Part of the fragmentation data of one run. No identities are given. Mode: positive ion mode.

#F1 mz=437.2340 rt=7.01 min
71.907=11, 83.988=9, 130.083=9, 148.075=10, 151.009=12, 160.993=11, 161.129=13, 220.060=10, 249.113=10, 306.138=10, 326.213=11, 335.154=9, 371.207=14, 437.235=100

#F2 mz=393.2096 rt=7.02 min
95.084=12, 120.073=10, 126.932=9, 126.986=9, 133.035=9, 149.021=15, 167.034=10, 185.052=11, 197.133=10, 269.936=9, 329.172=11, 345.236=10, 391.246=9, 393.208=100

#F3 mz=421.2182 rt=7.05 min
87.043=5, 112.091=6, 113.861=6, 125.987=5, 137.013=5, 158.101=6, 163.109=5, 170.995=5, 180.981=5, 226.090=7, 300.291=5, 331.220=5, 363.155=6, 421.219=100

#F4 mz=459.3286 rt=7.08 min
120.083=8, 132.989=8, 157.120=8, 162.989=8, 176.044=8, 180.099=9, 192.963=8, 216.921=7, 227.083=7, 242.918=9, 249.113=8, 285.172=7, 357.211=11, 459.330=100

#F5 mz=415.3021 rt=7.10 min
87.041=9, 91.054=9, 96.075=9, 110.073=11, 140.926=10, 155.069=11, 170.116=9, 195.098=9, 269.039=11, 315.268=9, 327.220=9, 359.176=10, 371.243=12, 415.303=100

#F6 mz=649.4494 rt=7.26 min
118.966=9, 137.059=8, 147.075=7, 175.101=8, 177.124=7, 187.075=8, 246.197=9, 301.143=7, 303.154=7, 311.668=7, 319.227=7, 343.123=7, 458.190=8, 649.446=100

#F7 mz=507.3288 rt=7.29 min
84.083=7, 132.987=7, 142.058=12, 173.076=8, 177.050=7, 189.018=8, 203.174=7, 229.971=8, 254.107=7, 301.141=9, 359.232=7, 405.225=7, 505.653=7, 507.328=100

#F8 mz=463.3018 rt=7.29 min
86.063=8, 111.041=7, 142.059=7, 149.022=6, 158.079=10, 159.115=7, 164.921=6, 168.040=7, 172.097=6, 187.146=9, 221.117=6, 311.084=8, 355.080=9, 463.302=100

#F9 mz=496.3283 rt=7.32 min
155.073=7, 158.967=9, 162.031=6, 172.099=10, 185.897=7, 198.077=6, 246.937=6, 322.168=8, 329.183=7, 357.223=8, 389.255=8, 447.289=8, 472.237=6, 496.329=100

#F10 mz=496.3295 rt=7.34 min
117.088=13, 148.981=10, 172.096=15, 186.105=10, 205.122=10, 209.072=11, 240.086=19, 278.869=11, 315.130=11, 322.164=12, 331.209=10, 354.183=11, 479.237=10, 496.330=100

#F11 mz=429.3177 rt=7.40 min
81.067=9, 102.090=8, 153.984=10, 179.002=8, 285.170=11, 297.134=9, 302.161=8, 311.292=12, 337.195=8, 355.197=8, 367.775=9, 371.256=8, 375.419=9, 429.317=100

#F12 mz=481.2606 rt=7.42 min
90.978=7, 172.100=11, 181.005=10, 255.100=5, 314.080=6, 327.192=5, 328.185=5, 334.233=6, 345.247=5, 406.198=7, 417.188=6, 423.215=7, 425.290=6, 481.261=100

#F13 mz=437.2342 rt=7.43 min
101.058=7, 137.101=6, 152.115=8, 172.097=11, 175.027=7, 189.007=10, 191.948=7, 209.127=6, 211.179=7, 279.171=7, 289.167=6, 355.192=13, 355.241=6, 437.235=100

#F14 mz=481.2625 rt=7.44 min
82.946=9, 87.046=9, 97.963=8, 172.098=20, 183.108=9, 211.103=9, 216.176=8, 254.097=12, 267.024=9, 322.191=9, 345.243=8, 414.173=13, 479.233=13, 481.261=100

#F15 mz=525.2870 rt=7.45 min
111.056=11, 158.084=8, 158.961=8, 164.110=9, 172.095=24, 194.080=9, 301.139=11, 305.133=8, 327.220=8, 355.221=8, 359.307=8, 458.662=9, 523.301=11, 525.288=100

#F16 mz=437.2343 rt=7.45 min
134.078=11, 156.087=11, 172.097=19, 176.986=12, 197.027=14, 207.074=10, 280.082=10, 291.151=10, 295.187=10, 313.147=12, 323.250=16, 355.193=10, 375.188=11, 437.233=100

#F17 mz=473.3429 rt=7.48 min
177.844=6, 202.016=6, 225.065=11, 231.977=6, 268.892=7, 301.032=8, 339.219=10, 343.218=9, 355.936=6, 357.231=7, 402.851=7, 407.136=6, 451.170=7, 473.346=100

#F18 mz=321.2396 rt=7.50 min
152.994=10, 186.008=10, 201.165=9, 215.034=20, 227.986=18, 230.002=12, 245.997=23, 248.008=24, 260.011=72, 261.004=8, 278.022=66, 290.021=52, 291.022=7, 308.032=100

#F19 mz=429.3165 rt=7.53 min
103.040=9, 117.089=8, 133.087=8, 141.093=7, 164.919=8, 166.921=7, 171.125=7, 231.046=7, 271.257=8, 311.292=8, 340.174=7, 372.182=16, 373.162=7, 429.318=100

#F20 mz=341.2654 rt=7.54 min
86.100=5, 100.978=5, 105.041=4, 107.088=5, 118.968=4, 147.946=4, 151.079=4, 181.101=4, 190.028=4, 197.124=4, 203.979=4, 227.110=5, 256.142=4, 341.264=100

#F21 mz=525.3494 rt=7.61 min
117.093=5, 138.136=4, 172.103=4, 212.956=3, 249.106=8, 254.109=5, 389.250=4, 447.293=4, 483.292=4, 505.337=5, 506.346=4, 523.265=4, 523.345=4, 525.349=100

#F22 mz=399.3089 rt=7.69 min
116.960=10, 117.996=10, 120.962=13, 161.132=10, 165.164=10, 189.010=11, 225.168=11, 227.123=11, 233.108=12, 270.904=10, 277.258=11, 343.223=11, 346.763=10, 399.310=100

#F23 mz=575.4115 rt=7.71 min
123.044=3, 173.105=3, 199.030=3, 264.854=4, 272.122=3, 315.194=3, 347.248=3, 365.233=3, 379.221=3, 400.263=3, 450.415=3, 512.515=3, 573.495=3, 575.412=100

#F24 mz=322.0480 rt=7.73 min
186.007=15, 201.022=9, 215.036=28, 227.986=18, 230.001=15, 230.981=8, 245.997=15, 248.011=19, 260.011=58, 278.023=83, 290.022=63, 308.032=100, 309.036=11, 322.048=25

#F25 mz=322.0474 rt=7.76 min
201.023=12, 215.032=20, 215.983=22, 227.983=29, 230.000=22, 245.997=23, 248.014=13, 260.011=100, 261.005=14, 278.022=99, 290.021=81, 291.024=13, 308.032=95, 322.048=40

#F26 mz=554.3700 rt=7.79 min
107.089=5, 172.094=6, 174.129=5, 182.898=5, 237.091=5, 248.129=6, 262.141=6, 276.071=5, 308.150=10, 469.375=5, 530.907=5, 543.197=5, 551.479=6, 554.369=100

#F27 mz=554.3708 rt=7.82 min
90.978=3, 172.095=4, 212.084=4, 215.102=3, 234.177=3, 301.139=4, 313.227=4, 326.211=5, 346.195=3, 384.439=3, 385.183=3, 447.291=4, 505.329=3, 554.371=100

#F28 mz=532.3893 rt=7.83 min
87.044=66, 99.078=61, 106.924=34, 108.084=49, 157.118=69, 157.134=35, 163.958=34, 175.133=58, 182.041=33, 254.096=45, 291.219=39, 404.337=34, 425.307=35, 532.390=100

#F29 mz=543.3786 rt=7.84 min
117.091=38, 175.130=23, 255.157=30, 313.200=63, 315.196=23, 331.209=40, 332.210=22, 371.235=25, 389.249=100, 430.289=17, 447.295=95, 448.298=19, 487.334=19, 505.332=47

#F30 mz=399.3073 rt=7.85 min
100.958=10, 109.099=9, 172.133=11, 184.892=12, 206.931=9, 275.104=11, 279.228=11, 281.973=10, 308.930=9, 338.993=11, 341.986=9, 357.160=9, 397.235=9, 399.307=100

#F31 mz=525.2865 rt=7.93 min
95.090=7, 140.068=7, 158.087=8, 172.099=14, 189.054=7, 273.188=10, 278.833=10, 293.173=7, 301.154=6, 336.297=8, 355.123=7, 457.297=7, 465.271=7, 525.287=100

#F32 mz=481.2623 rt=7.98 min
161.142=6, 162.956=5, 172.094=10, 216.071=5, 224.881=5, 239.085=5, 239.116=6, 247.068=5, 249.166=6, 254.206=5, 301.108=5, 381.203=5, 479.345=5, 481.260=100

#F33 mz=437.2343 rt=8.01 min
95.084=9, 104.997=8, 134.064=7, 154.999=8, 184.886=14, 208.217=8, 208.840=8, 242.107=8, 253.075=8, 270.319=9, 289.833=11, 301.172=9, 435.269=10, 437.235=100

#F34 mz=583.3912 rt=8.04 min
170.977=4, 172.097=12, 173.096=4, 203.029=5, 219.183=5, 240.083=7, 255.154=6, 302.151=4, 314.204=7, 351.119=4, 369.206=13, 447.293=5, 505.330=7, 583.391=100

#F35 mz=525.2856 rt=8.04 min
109.104=5, 128.080=5, 147.080=5, 172.093=10, 176.031=5, 216.993=4, 218.045=4, 221.094=5, 245.113=5, 259.151=5, 271.801=6, 301.139=9, 391.192=10, 525.289=100

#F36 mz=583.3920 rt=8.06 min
172.098=2, 173.100=2, 233.172=2, 262.896=2, 301.141=2, 389.248=5, 397.274=2, 418.351=3, 447.289=5, 505.330=3, 539.511=3, 551.074=2, 577.821=3, 583.391=100

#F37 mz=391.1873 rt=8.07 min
95.061=28, 123.090=23, 150.979=36, 172.099=24, 222.998=56, 234.899=23, 305.199=24, 309.223=23, 319.227=28, 344.136=27, 359.127=23, 389.225=24, 389.308=34, 391.188=100

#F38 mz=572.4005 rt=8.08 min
117.090=37, 172.094=20, 175.134=27, 313.200=51, 331.207=47, 389.251=100, 390.255=20, 429.278=26, 447.292=93, 503.323=20, 505.333=53, 563.375=43, 569.312=52, 570.307=25

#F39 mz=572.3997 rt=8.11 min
233.173=19, 255.154=23, 313.204=29, 331.209=54, 376.258=25, 387.237=19, 389.254=78, 390.250=21, 445.278=18, 447.293=100, 505.334=45, 563.380=25, 569.308=52, 570.314=30

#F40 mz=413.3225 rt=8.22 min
97.064=5, 107.087=5, 109.102=5, 135.111=6, 139.075=7, 143.122=5, 175.946=5, 184.897=12, 255.087=6, 257.235=6, 266.895=6, 273.125=6, 411.465=6, 413.323=100

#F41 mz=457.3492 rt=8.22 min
80.961=11, 102.952=11, 176.102=9, 183.121=10, 184.896=9, 190.045=9, 205.078=9, 259.139=9, 261.126=9, 273.985=10, 321.896=11, 323.868=9, 336.188=10, 457.348=100

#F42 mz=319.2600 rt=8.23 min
155.998=11, 201.018=11, 202.005=10, 215.035=28, 227.983=38, 229.999=24, 230.984=21, 245.997=31, 248.010=22, 260.011=99, 261.002=11, 278.023=98, 290.022=67, 308.032=100

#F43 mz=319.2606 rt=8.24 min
98.036=12, 140.002=14, 201.023=13, 215.036=11, 216.029=11, 218.000=11, 227.986=34, 230.987=11, 245.996=39, 248.012=30, 260.011=100, 278.022=99, 290.021=83, 308.034=61

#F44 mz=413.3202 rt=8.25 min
93.070=6, 97.103=6, 100.084=7, 139.988=7, 158.126=9, 167.083=7, 172.094=7, 178.001=7, 184.889=7, 255.170=8, 288.053=7, 371.229=7, 411.427=8, 413.321=100

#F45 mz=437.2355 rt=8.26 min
121.098=10, 159.107=7, 161.203=7, 162.011=8, 169.996=8, 185.131=7, 212.006=7, 233.125=7, 257.187=7, 263.919=6, 316.130=6, 417.195=6, 431.466=7, 437.236=100

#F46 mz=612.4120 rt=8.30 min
231.094=3, 255.157=5, 259.923=3, 268.117=3, 280.282=3, 330.158=5, 382.124=3, 389.250=7, 447.292=4, 505.333=5, 511.971=3, 561.380=3, 563.373=4, 612.413=100

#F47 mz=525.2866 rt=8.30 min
143.079=6, 162.908=9, 164.921=7, 170.996=6, 173.097=5, 184.889=16, 186.119=6, 207.237=6, 225.215=5, 349.199=6, 355.026=7, 479.237=6, 523.329=11, 525.287=100

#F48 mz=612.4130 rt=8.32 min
117.098=2, 172.093=3, 183.108=2, 285.817=3, 313.197=3, 333.213=2, 371.237=2, 389.251=2, 505.335=3, 564.384=2, 574.486=2, 599.143=2, 604.165=2, 612.413=100

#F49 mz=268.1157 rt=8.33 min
44.952=80, 49.975=75, 85.026=79, 87.049=72, 97.099=75, 101.057=75, 116.106=69, 119.974=69, 155.076=69, 181.061=83, 186.111=100, 229.110=69, 252.276=74, 266.155=69

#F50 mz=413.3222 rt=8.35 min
80.949=9, 101.064=10, 126.054=8, 130.090=8, 154.058=7, 172.059=9, 174.077=9, 214.173=7, 235.912=8, 249.105=8, 294.167=8, 334.270=8, 410.478=9, 413.324=100

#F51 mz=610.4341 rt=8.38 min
117.087=62, 175.133=61, 184.858=44, 186.125=43, 235.109=53, 265.015=49, 282.039=47, 294.768=45, 331.218=43, 389.248=100, 476.391=49, 558.030=49, 560.248=43, 563.381=55

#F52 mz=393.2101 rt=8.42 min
121.109=8, 137.059=9, 149.018=19, 149.049=12, 160.966=8, 184.039=9, 184.895=17, 321.158=9, 325.279=9, 327.242=9, 347.287=9, 391.206=8, 391.307=12, 393.209=100

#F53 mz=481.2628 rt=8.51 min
86.061=5, 87.060=7, 106.885=5, 163.115=7, 172.096=10, 173.095=6, 180.134=9, 190.119=15, 204.010=5, 209.116=9, 225.189=6, 236.129=13, 436.513=6, 481.263=100

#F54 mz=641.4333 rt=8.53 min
140.078=4, 158.084=4, 175.004=4, 213.083=4, 233.230=4, 245.116=4, 274.212=4, 320.097=4, 371.243=5, 389.262=5, 424.744=4, 505.328=5, 563.378=4, 641.433=100

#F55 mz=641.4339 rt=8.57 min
80.947=2, 117.090=4, 175.137=3, 184.888=2, 389.254=4, 414.290=3, 447.293=5, 448.288=3, 497.444=2, 505.330=4, 563.365=3, 602.330=2, 621.424=3, 641.434=100

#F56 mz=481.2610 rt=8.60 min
158.083=12, 172.097=16, 184.890=8, 190.123=13, 193.121=9, 222.886=9, 224.992=8, 369.795=8, 395.051=8, 408.280=8, 414.294=9, 448.738=8, 461.425=9, 481.262=100

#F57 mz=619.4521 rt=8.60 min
289.942=10, 331.952=22, 351.960=10, 373.967=10, 393.972=22, 413.981=21, 415.970=18, 455.989=28, 457.981=9, 475.994=24, 477.989=54, 540.007=100, 541.007=14, 558.016=34

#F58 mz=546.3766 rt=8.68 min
242.119=7, 276.158=9, 322.126=8, 377.190=8, 391.017=8, 434.251=35, 435.253=10, 437.214=7, 455.353=9, 481.261=7, 489.316=17, 494.010=10, 499.369=8, 546.376=100

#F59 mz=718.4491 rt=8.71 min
158.078=5, 195.002=16, 334.166=7, 434.183=6, 487.283=6, 523.466=5, 546.302=13, 598.409=5, 606.312=5, 658.428=23, 659.426=9, 715.440=7, 716.435=7, 718.448=100

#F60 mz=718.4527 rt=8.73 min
195.003=40, 279.092=10, 334.168=15, 523.474=9, 546.304=34, 598.415=13, 606.334=14, 607.322=9, 655.454=11, 658.426=30, 659.427=10, 659.435=10, 716.447=9, 718.452=100

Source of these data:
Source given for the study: environmental samples
MS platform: maXis
Preparation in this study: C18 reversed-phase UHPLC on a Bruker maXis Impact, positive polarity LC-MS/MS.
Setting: cave
Material: bacterial isolate
Data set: Cave Bacteria Metabolic Profiling
